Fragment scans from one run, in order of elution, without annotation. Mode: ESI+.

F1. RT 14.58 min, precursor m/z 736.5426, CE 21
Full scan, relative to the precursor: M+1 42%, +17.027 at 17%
tall (over 25%): m/z 736.5421
medium (5 to 25%): m/z 495.2629,551.3294,607.3926,663.4509
short (up to 5%): m/z 116.8597,223.1924,651.5973,733.8693

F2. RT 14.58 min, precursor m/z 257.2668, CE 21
tall (over 25%): m/z 257.2668
short (up to 5%): m/z 75.8723,97.0369,122.9748,125.1078,195.0128,196.0049,196.8082,243.1812

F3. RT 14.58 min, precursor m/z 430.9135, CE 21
tall (over 25%): m/z 158.9641
medium (5 to 25%): m/z 60.0809,64.9775,430.9155
short (up to 5%): m/z 73.0469,98.9843,99.9257,121.9169,124.0207,151.1146,311.2939

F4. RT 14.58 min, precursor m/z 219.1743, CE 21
tall (over 25%): m/z 219.1743
short (up to 5%): m/z 75.0542

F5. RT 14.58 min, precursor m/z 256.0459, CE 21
tall (over 25%): m/z 194.0092,256.0459
medium (5 to 25%): m/z 88.0758,125.1073

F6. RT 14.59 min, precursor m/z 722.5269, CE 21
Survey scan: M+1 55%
tall (over 25%): m/z 607.3904,663.4539,722.5267
medium (5 to 25%): m/z 495.2653,551.3277
short (up to 5%): m/z 164.0697,355.2332,379.2932,384.9185,388.0123,618.4009,664.4616,689.9615

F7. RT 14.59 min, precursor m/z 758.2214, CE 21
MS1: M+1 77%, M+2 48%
tall (over 25%): m/z 299.0618,758.2213
medium (5 to 25%): m/z 149.0450,281.0504,341.0180,355.0692,359.0286,415.0365,429.0887,503.1077
short (up to 5%): m/z 82.0201,102.1277,113.9206,114.1104,184.0733,221.0848,225.0426,239.0957,288.7896,419.9108,649.1616,658.6476

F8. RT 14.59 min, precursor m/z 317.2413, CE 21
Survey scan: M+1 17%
tall (over 25%): m/z 102.1277
medium (5 to 25%): m/z 56.0742,58.0501,74.8882,141.9210,260.1910

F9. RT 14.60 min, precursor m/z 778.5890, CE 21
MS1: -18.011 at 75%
tall (over 25%): m/z 250.7166,421.8263,586.5849,744.9030

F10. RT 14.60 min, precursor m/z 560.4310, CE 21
tall (over 25%): m/z 100.9328,104.9081,137.0722,158.9642,170.1541,257.2550,327.6657,391.8543,392.7174,459.2632,460.5002

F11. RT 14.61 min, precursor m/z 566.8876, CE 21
tall (over 25%): m/z 101.9856,158.9644,180.1665,237.0170,282.2788,282.2973,283.2828,299.3060,300.3085,310.3100,310.3303,311.3131,327.3363,328.3402,379.3924,430.9143,549.5991
medium (5 to 25%): m/z 196.9060,202.8466,256.1415,299.3307,306.9955

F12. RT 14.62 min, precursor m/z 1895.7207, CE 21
tall (over 25%): m/z 203.0855
medium (5 to 25%): m/z 219.0332,231.3551,316.5810,360.4789,388.2599,449.6641,869.4106,1263.3198,1417.3300

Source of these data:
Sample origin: Homo sapiens; human cytomegalovirus
Instrument: Thermo Orbitrap Exploris 240
Material: cultured primary fibroblast cells
Treatment: HCMV infection with vehicle (water)
Method: positive mode, reversed phase C18
Time: 72 hours post infection
Strain: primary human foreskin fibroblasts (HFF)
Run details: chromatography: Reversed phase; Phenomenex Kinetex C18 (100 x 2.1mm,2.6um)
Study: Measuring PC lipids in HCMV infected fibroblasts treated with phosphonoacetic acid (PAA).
